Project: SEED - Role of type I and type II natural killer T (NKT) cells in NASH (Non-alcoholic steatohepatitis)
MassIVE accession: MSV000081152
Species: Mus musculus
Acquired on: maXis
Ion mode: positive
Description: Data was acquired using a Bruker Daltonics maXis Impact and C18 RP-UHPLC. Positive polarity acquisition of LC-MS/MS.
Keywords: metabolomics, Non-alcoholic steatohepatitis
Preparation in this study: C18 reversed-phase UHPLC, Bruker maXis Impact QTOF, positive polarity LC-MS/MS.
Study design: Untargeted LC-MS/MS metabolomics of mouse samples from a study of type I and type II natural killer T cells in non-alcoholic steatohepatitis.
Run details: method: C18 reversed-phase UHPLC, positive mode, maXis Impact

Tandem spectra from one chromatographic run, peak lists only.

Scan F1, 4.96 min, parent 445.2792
445.2783 100
357.8669 6
390.8626 5
368.8777 5

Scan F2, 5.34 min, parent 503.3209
503.3173 100
444.8218 5

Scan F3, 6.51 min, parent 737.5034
737.5022 100
737.3245 3

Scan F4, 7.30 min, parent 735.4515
735.4515 100
735.3693 5

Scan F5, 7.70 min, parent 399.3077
399.3057 100
115.9622 16

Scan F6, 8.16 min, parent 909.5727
909.5763 100
87.0436 4
905.6070 2

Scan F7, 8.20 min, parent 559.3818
559.3843 100
515.3195 5
195.3656 5

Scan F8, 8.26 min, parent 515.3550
515.3552 100
515.2844 3

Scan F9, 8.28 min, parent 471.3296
471.3306 100
212.9488 5

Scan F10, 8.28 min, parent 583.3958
583.3947 100
580.3516 7
580.8539 6
175.1334 4
581.3506 3
283.2591 3

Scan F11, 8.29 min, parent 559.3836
559.3826 100
382.8365 4

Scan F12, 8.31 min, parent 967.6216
967.6201 100
87.0424 3
963.6496 3
964.6718 2
965.6583 2
261.1709 2
